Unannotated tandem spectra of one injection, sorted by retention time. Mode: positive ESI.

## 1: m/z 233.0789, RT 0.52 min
233.0799 | 100 / 208.9694 | 30 / 190.9657 | 15 / 180.9831 | 14 / 162.9686 | 34 / 160.9939 | 21 / 157.9909 | 11 / 144.9576 | 17 / 134.9762 | 17 / 84.9595 | 44

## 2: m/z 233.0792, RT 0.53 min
233.0788 | 100 / 210.9681 | 12 / 166.9444 | 28 / 163.9853 | 11 / 162.9685 | 20 / 144.9602 | 24 / 143.9941 | 13 / 116.9669 | 11 / 105.0342 | 17 / 84.9576 | 21

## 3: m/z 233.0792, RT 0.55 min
233.0820 | 100 / 186.0063 | 23 / 168.9281 | 18 / 164.9709 | 19 / 162.9698 | 42 / 161.0265 | 25 / 144.9595 | 39 / 116.9607 | 23 / 113.9635 | 38 / 84.9622 | 23

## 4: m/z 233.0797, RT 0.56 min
233.0796 | 100 / 215.0239 | 11 / 208.9753 | 12 / 190.9623 | 9 / 162.9701 | 24 / 144.9602 | 9 / 133.9033 | 7 / 116.9632 | 6 / 105.0345 | 16 / 84.9590 | 14

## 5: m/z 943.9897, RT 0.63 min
943.9866 | 100 / 940.9691 | 4 / 858.5999 | 3 / 670.8214 | 3 / 614.7546 | 4 / 464.8777 | 3 / 457.7114 | 5 / 457.0995 | 3 / 448.0807 | 3 / 292.7660 | 4

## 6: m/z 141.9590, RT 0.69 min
131.9745 | 21 / 130.9660 | 21 / 125.9878 | 28 / 113.9632 | 23 / 109.0315 | 14 / 102.9711 | 22 / 97.9706 | 25 / 95.0876 | 13 / 90.9469 | 15 / 84.9598 | 100

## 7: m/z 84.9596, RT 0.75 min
84.9605 | 100

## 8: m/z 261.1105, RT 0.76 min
261.1107 | 100 / 232.0411 | 22 / 212.0296 | 18 / 209.0350 | 28 / 204.9419 | 22 / 202.0150 | 18 / 135.9402 | 18 / 130.9985 | 16 / 126.9834 | 19 / 106.0219 | 25

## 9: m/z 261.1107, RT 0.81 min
261.1088 | 100 / 203.1814 | 10 / 197.0085 | 12 / 196.0078 | 13 / 194.1575 | 11 / 190.9598 | 11 / 181.0833 | 11 / 123.0821 | 11 / 112.0279 | 12 / 85.0624 | 10

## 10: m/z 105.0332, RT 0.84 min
105.0351 | 100 / 88.0229 | 11 / 85.9644 | 10

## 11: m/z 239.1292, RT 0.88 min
210.0645 | 26 / 181.0561 | 22 / 179.0008 | 25 / 174.9979 | 20 / 165.9868 | 22 / 163.0680 | 44 / 155.9881 | 27 / 151.0346 | 20 / 105.0338 | 100 / 84.9608 | 19

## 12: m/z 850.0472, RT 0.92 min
808.9913 | 17 / 808.0043 | 100 / 675.9844 | 15 / 583.9639 | 9 / 319.9331 | 9 / 299.9231 | 13 / 298.9195 | 8 / 245.9389 | 9 / 185.9480 | 10 / 175.9867 | 9

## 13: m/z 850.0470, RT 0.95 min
850.0564 | 18 / 809.0082 | 55 / 808.0041 | 100 / 563.9621 | 11 / 557.8714 | 11 / 553.8656 | 12 / 471.9722 | 15 / 451.9645 | 13 / 411.9267 | 11 / 227.9256 | 18

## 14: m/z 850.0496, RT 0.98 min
808.9980 | 20 / 808.0040 | 100 / 646.8151 | 9 / 582.4335 | 10 / 338.9442 | 9 / 245.9357 | 10 / 227.9255 | 13 / 215.9712 | 11 / 208.9242 | 10 / 173.9992 | 10

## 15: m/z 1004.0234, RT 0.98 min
945.0010 | 22 / 943.9930 | 100 / 922.0235 | 13 / 817.9553 | 12 / 584.7149 | 12 / 487.9549 | 16 / 467.8021 | 12 / 410.8876 | 12 / 393.9451 | 13 / 218.9026 | 15

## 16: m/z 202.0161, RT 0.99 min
179.0026 | 28 / 159.9724 | 100 / 143.0034 | 35 / 141.9590 | 59 / 136.9555 | 52 / 118.9422 | 62 / 116.9736 | 27 / 113.9643 | 54 / 97.9712 | 28 / 84.9572 | 23

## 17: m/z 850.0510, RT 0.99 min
850.0439 | 18 / 808.9977 | 16 / 808.0068 | 100 / 807.7875 | 9 / 675.9652 | 10 / 302.7577 | 10 / 245.9374 | 20 / 228.9078 | 13 / 227.9296 | 9 / 175.9897 | 10

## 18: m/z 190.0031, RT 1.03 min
183.0141 | 8 / 181.0249 | 8 / 162.9707 | 20 / 143.0760 | 11 / 134.9743 | 8 / 134.9565 | 8 / 120.9996 | 8 / 106.0309 | 8 / 98.9622 | 8 / 84.9601 | 100

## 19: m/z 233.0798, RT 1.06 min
233.0811 | 100 / 186.0622 | 10 / 185.9911 | 10 / 163.0246 | 18 / 162.9714 | 26 / 160.9915 | 16 / 144.9963 | 10 / 144.9581 | 26 / 100.9703 | 26 / 84.9586 | 48

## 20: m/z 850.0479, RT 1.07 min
850.0453 | 18 / 809.9987 | 7 / 809.0276 | 7 / 808.0079 | 100 / 675.9817 | 18 / 459.7678 | 6 / 252.9723 | 6 / 236.9587 | 7 / 227.9277 | 8 / 167.9397 | 12

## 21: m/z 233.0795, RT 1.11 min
233.0811 | 100 / 208.9755 | 25 / 205.1312 | 10 / 162.9671 | 10 / 162.0077 | 23 / 137.0967 | 10 / 125.9830 | 10 / 105.0347 | 13 / 100.9661 | 17 / 84.9603 | 33

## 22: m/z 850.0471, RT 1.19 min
809.9956 | 11 / 809.0109 | 24 / 808.0063 | 100 / 563.9679 | 12 / 543.9781 | 11 / 451.9568 | 10 / 337.1055 | 10 / 256.9707 | 11 / 210.9168 | 10 / 175.9827 | 15

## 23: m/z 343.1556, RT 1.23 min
323.0758 | 8 / 295.0566 | 6 / 275.0800 | 5 / 246.9177 | 5 / 179.0037 | 5 / 164.0848 | 12 / 163.0761 | 100 / 132.0993 | 4 / 105.0335 | 69 / 85.1037 | 5

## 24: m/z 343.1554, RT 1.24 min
197.0145 | 5 / 165.9126 | 5 / 164.0824 | 13 / 163.0742 | 100 / 162.9944 | 5 / 158.9999 | 8 / 106.0355 | 12 / 105.0337 | 54 / 95.0884 | 6 / 77.0388 | 6

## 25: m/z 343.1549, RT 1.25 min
295.1968 | 7 / 234.9962 | 6 / 199.8533 | 6 / 177.0529 | 8 / 164.0759 | 14 / 163.0777 | 100 / 163.0352 | 7 / 131.0002 | 6 / 105.0341 | 87 / 77.0370 | 6

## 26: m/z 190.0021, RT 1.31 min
181.0406 | 15 / 166.9819 | 11 / 162.9695 | 12 / 155.0635 | 10 / 153.0429 | 10 / 144.0014 | 13 / 133.0049 | 8 / 125.9867 | 17 / 84.9596 | 100 / 80.9930 | 13

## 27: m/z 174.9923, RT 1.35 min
165.0083 | 32 / 164.9892 | 16 / 155.0193 | 15 / 149.0106 | 25 / 146.9982 | 22 / 140.0779 | 15 / 131.0047 | 25 / 119.0052 | 18 / 100.9898 | 24 / 84.9598 | 100

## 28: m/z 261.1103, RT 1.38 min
261.1108 | 100 / 227.1708 | 14 / 216.1024 | 14 / 205.0596 | 14 / 186.9911 | 15 / 174.9923 | 15 / 145.1003 | 17 / 118.9436 | 29 / 110.9770 | 17 / 97.9705 | 17

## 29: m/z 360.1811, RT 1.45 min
316.0273 | 5 / 294.9760 | 5 / 279.8456 | 4 / 257.0477 | 5 / 233.0725 | 6 / 164.0820 | 17 / 163.0761 | 100 / 112.9939 | 5 / 106.0343 | 7 / 105.0329 | 64

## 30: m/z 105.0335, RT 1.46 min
105.0336 | 100 / 88.9335 | 24

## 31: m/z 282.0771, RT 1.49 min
282.0806 | 74 / 238.0923 | 51 / 235.0468 | 11 / 210.0929 | 36 / 210.0564 | 41 / 196.9792 | 11 / 194.0635 | 13 / 182.0607 | 100 / 164.9924 | 13 / 127.0483 | 11

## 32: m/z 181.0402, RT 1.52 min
163.9800 | 17 / 159.9691 | 100 / 157.9762 | 24 / 141.9604 | 47 / 139.9657 | 20 / 136.0788 | 18 / 131.9660 | 17 / 113.9647 | 48 / 97.9693 | 31 / 89.9436 | 20

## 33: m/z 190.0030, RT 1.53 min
180.9382 | 11 / 163.9779 | 17 / 163.0297 | 14 / 144.9581 | 16 / 142.9971 | 14 / 130.9685 | 14 / 113.0616 | 12 / 93.0212 | 12 / 88.9529 | 14 / 84.9595 | 100

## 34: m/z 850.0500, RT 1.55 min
850.0505 | 15 / 809.0040 | 14 / 808.0020 | 100 / 675.9778 | 15 / 655.9796 | 12 / 564.9786 | 8 / 563.9731 | 13 / 323.9633 | 12 / 299.9304 | 16 / 227.9276 | 20

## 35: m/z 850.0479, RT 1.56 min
850.0471 | 11 / 809.0052 | 15 / 808.0016 | 100 / 807.9183 | 11 / 695.9789 | 9 / 451.9500 | 8 / 247.9336 | 10 / 245.9386 | 18 / 234.9626 | 9 / 212.9172 | 11

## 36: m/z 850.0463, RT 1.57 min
850.0446 | 17 / 808.9825 | 16 / 808.0062 | 100 / 784.1951 | 7 / 656.9746 | 7 / 407.9930 | 7 / 299.9296 | 9 / 257.2898 | 7 / 228.9026 | 11 / 182.9693 | 8

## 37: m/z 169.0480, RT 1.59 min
151.0794 | 55 / 150.0910 | 69 / 123.0916 | 59 / 123.0096 | 67 / 111.0455 | 71 / 110.9769 | 100 / 105.9614 | 68 / 99.0018 | 87 / 84.9597 | 95 / 81.0328 | 72

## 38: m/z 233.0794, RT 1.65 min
208.9736 | 32 / 181.0416 | 49 / 162.9706 | 65 / 161.0160 | 28 / 146.9948 | 46 / 125.9861 | 43 / 105.0301 | 41 / 100.9735 | 30 / 95.0861 | 32 / 84.9594 | 100

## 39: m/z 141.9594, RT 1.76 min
141.9558 | 20 / 131.9748 | 29 / 127.1309 | 15 / 121.0351 | 14 / 119.0185 | 20 / 113.9644 | 41 / 102.9752 | 12 / 97.0477 | 12 / 90.9456 | 14 / 84.9594 | 100

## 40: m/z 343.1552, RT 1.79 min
341.2674 | 13 / 291.9428 | 7 / 235.0303 | 7 / 206.0465 | 6 / 205.0144 | 6 / 164.0753 | 6 / 163.0779 | 100 / 163.0484 | 11 / 105.0338 | 70 / 102.0533 | 7

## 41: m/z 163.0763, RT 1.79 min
163.0777 | 60 / 147.0693 | 8 / 145.0228 | 9 / 137.0966 | 7 / 112.0290 | 10 / 105.0339 | 84 / 102.9696 | 10 / 90.0811 | 7 / 84.9590 | 100 / 77.0050 | 7

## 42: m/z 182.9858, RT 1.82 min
165.0945 | 13 / 159.9710 | 100 / 148.9796 | 14 / 141.9594 | 65 / 130.9709 | 14 / 123.0404 | 17 / 115.9805 | 13 / 113.9625 | 25 / 97.9702 | 32 / 90.9500 | 19

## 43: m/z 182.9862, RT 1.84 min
164.0340 | 12 / 159.9692 | 100 / 141.9596 | 65 / 131.9731 | 40 / 130.9695 | 13 / 118.9380 | 16 / 114.9588 | 18 / 113.9637 | 32 / 97.9668 | 28 / 84.9581 | 12

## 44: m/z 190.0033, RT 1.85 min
162.9714 | 39 / 147.0513 | 17 / 146.9796 | 18 / 144.9588 | 29 / 125.9847 | 81 / 120.9809 | 17 / 107.0860 | 16 / 95.9118 | 17 / 88.9509 | 16 / 84.9594 | 100

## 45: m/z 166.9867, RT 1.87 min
166.9903 | 12 / 151.0914 | 13 / 134.0610 | 21 / 125.9887 | 22 / 121.1030 | 12 / 121.0850 | 12 / 95.0308 | 16 / 91.0573 | 12 / 89.0079 | 13 / 84.9601 | 100

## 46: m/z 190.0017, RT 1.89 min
183.0233 | 14 / 163.0302 | 12 / 162.9706 | 32 / 155.1023 | 13 / 145.0172 | 17 / 144.9620 | 13 / 125.9871 | 25 / 118.9376 | 14 / 88.9520 | 14 / 84.9613 | 100

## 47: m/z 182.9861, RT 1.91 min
179.9842 | 13 / 177.9801 | 21 / 164.9433 | 11 / 159.9699 | 85 / 141.9597 | 100 / 131.9776 | 45 / 113.9632 | 28 / 112.9549 | 13 / 97.9661 | 14 / 89.9389 | 13

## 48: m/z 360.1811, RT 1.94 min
164.0807 | 14 / 163.0787 | 100 / 105.0341 | 26

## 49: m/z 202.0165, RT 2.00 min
177.9747 | 24 / 166.0979 | 20 / 161.0100 | 36 / 159.9711 | 100 / 141.9628 | 46 / 136.9533 | 27 / 118.0628 | 19 / 116.9704 | 19 / 97.9708 | 35 / 84.9610 | 29

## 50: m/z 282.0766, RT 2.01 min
282.0786 | 100 / 240.0920 | 12 / 239.0896 | 13 / 238.0903 | 46 / 211.0968 | 8 / 210.0902 | 24 / 210.0591 | 20 / 194.0617 | 10 / 182.0615 | 60 / 178.9981 | 8

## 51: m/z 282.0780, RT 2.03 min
282.0798 | 100 / 238.0910 | 29 / 210.0867 | 17 / 210.0552 | 13 / 194.0657 | 10 / 192.9998 | 7 / 186.1063 | 6 / 183.0648 | 6 / 182.0604 | 32 / 142.0944 | 6

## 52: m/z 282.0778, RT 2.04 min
282.0743 | 100 / 239.0933 | 23 / 238.0866 | 65 / 210.0917 | 59 / 210.0549 | 60 / 194.0618 | 18 / 185.0158 | 17 / 182.0615 | 56 / 154.0640 | 23 / 105.0313 | 20

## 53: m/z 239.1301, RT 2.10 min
239.1325 | 14 / 184.9670 | 12 / 171.0193 | 12 / 164.0764 | 13 / 163.0802 | 100 / 128.0180 | 12 / 124.0389 | 13 / 116.9619 | 14 / 112.9887 | 24 / 105.0316 | 37

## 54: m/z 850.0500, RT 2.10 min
850.0464 | 11 / 807.9991 | 100 / 675.9803 | 9 / 625.9196 | 10 / 583.9760 | 11 / 543.9647 | 12 / 377.3896 | 9 / 246.9209 | 16 / 245.9366 | 10 / 207.0258 | 8

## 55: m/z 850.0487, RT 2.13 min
808.9941 | 10 / 808.9352 | 10 / 807.9984 | 100 / 635.9625 | 9 / 543.9548 | 8 / 451.9550 | 10 / 380.8056 | 9 / 265.9890 | 11 / 257.9582 | 8 / 115.0186 | 8

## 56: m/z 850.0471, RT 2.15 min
808.9937 | 33 / 808.0034 | 100 / 675.9927 | 20 / 661.8201 | 9 / 625.7366 | 10 / 553.9088 | 9 / 523.9608 | 15 / 227.9268 | 11 / 212.9177 | 10 / 158.9947 | 9

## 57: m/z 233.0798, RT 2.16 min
233.0798 | 100 / 197.0012 | 9 / 193.0012 | 31 / 167.0272 | 11 / 149.0155 | 10 / 144.9589 | 20 / 143.9981 | 18 / 117.9640 | 10 / 100.9899 | 17 / 84.9603 | 88

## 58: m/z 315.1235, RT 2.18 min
150.0647 | 14 / 149.0605 | 100 / 105.0327 | 15

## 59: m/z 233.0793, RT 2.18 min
233.0784 | 100 / 190.9622 | 14 / 162.9721 | 14 / 146.9946 | 8 / 144.9584 | 14 / 135.0038 | 8 / 125.9886 | 17 / 118.9444 | 9 / 113.9665 | 10 / 84.9599 | 30

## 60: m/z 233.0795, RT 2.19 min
233.0781 | 100 / 214.1468 | 13 / 163.0297 | 32 / 162.9684 | 15 / 159.9670 | 11 / 143.9959 | 20 / 118.9991 | 10 / 99.9523 | 10 / 86.9525 | 14 / 84.9590 | 59

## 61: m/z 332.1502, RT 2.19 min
150.0642 | 15 / 149.0604 | 100 / 105.0340 | 29

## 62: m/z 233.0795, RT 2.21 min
233.0799 | 100 / 193.0062 | 23 / 181.0423 | 11 / 163.0385 | 12 / 162.9731 | 11 / 143.9987 | 17 / 125.9855 | 14 / 102.9696 | 12 / 100.9970 | 11 / 84.9601 | 25

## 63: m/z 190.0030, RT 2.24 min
163.0262 | 34 / 149.0334 | 12 / 147.9533 | 14 / 145.0213 | 14 / 144.9554 | 30 / 140.0438 | 15 / 116.9634 | 19 / 102.9698 | 11 / 88.9520 | 23 / 84.9585 | 100

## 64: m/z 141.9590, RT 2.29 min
131.9793 | 25 / 125.9877 | 31 / 113.9634 | 16 / 97.9620 | 16 / 97.1050 | 12 / 97.0651 | 16 / 89.9390 | 12 / 84.9593 | 100 / 84.0535 | 12 / 79.0155 | 12

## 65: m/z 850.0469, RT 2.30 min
809.0090 | 14 / 808.0034 | 100 / 556.4115 | 14 / 319.9334 | 12 / 307.0049 | 10 / 299.9263 | 32 / 269.8096 | 14 / 232.9225 | 12 / 164.9613 | 12 / 118.9754 | 11

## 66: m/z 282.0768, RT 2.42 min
282.0777 | 100 / 239.0920 | 6 / 238.0868 | 38 / 211.0941 | 5 / 210.0931 | 22 / 210.0559 | 27 / 195.0674 | 5 / 194.0627 | 6 / 183.0603 | 6 / 182.0608 | 51

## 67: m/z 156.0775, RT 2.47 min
156.0755 | 100 / 141.0531 | 22 / 139.0406 | 6 / 132.9790 | 9 / 128.0248 | 6 / 124.0551 | 6 / 113.0735 | 12 / 109.1008 | 8 / 102.0127 | 7 / 96.0436 | 6

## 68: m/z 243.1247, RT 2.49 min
243.1252 | 100 / 216.1329 | 8 / 216.1125 | 4 / 215.1321 | 12 / 174.1137 | 4 / 173.1084 | 12 / 169.0830 | 4 / 161.0708 | 4 / 133.0906 | 3 / 132.0799 | 3

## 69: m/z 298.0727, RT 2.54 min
298.0745 | 95 / 282.0714 | 18 / 254.0791 | 22 / 238.0902 | 18 / 211.0583 | 15 / 210.0562 | 42 / 183.0643 | 13 / 182.0615 | 100 / 154.0663 | 19 / 105.0349 | 17

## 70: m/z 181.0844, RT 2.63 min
181.0841 | 76 / 159.9729 | 46 / 141.9590 | 100 / 130.9731 | 14 / 123.0800 | 14 / 123.0430 | 27 / 113.9642 | 17 / 99.0027 | 22 / 97.9699 | 14 / 86.0982 | 14

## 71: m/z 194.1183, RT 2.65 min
194.1210 | 100 / 190.9952 | 21 / 185.1068 | 18 / 175.0519 | 18 / 159.0888 | 16 / 153.0014 | 15 / 135.0486 | 35 / 133.0609 | 19 / 107.0512 | 19 / 100.9918 | 26

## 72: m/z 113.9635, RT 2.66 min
113.9636 | 100 / 112.0163 | 20 / 110.9743 | 11 / 108.9585 | 15 / 96.0831 | 17 / 90.9494 | 16

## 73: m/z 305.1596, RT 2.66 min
305.1571 | 100 / 258.0673 | 9 / 254.0847 | 10 / 240.0862 | 9 / 230.0260 | 14 / 207.0334 | 9 / 192.1070 | 31 / 181.0199 | 9 / 167.9684 | 12 / 160.9963 | 10

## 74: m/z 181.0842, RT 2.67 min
177.9864 | 11 / 141.9562 | 32 / 141.0332 | 15 / 132.9760 | 13 / 123.0789 | 10 / 123.0422 | 100 / 115.9426 | 15 / 97.9721 | 12 / 97.0568 | 10 / 90.9447 | 9

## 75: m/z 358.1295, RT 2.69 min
358.1260 | 18 / 314.1416 | 41 / 211.1014 | 91 / 210.0918 | 100 / 198.0931 | 40 / 195.0635 | 12 / 182.0618 | 13 / 164.0771 | 11 / 163.0748 | 44 / 105.0337 | 34

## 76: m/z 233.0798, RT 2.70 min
233.0796 | 100 / 216.0293 | 8 / 215.0899 | 8 / 209.0682 | 11 / 186.9984 | 12 / 181.0422 | 9 / 169.0452 | 8 / 165.0056 | 9 / 154.0842 | 9 / 84.9594 | 14

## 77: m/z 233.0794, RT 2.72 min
233.0781 | 100 / 217.0820 | 8 / 215.0864 | 8 / 198.0587 | 10 / 169.9815 | 8 / 147.9825 | 7 / 147.0459 | 9 / 139.0059 | 10 / 131.0882 | 7 / 112.9912 | 7

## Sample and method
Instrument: maXis
Run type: pooled QC
Study: CMI - UVA Fecal Metabolomics 10.11.2018
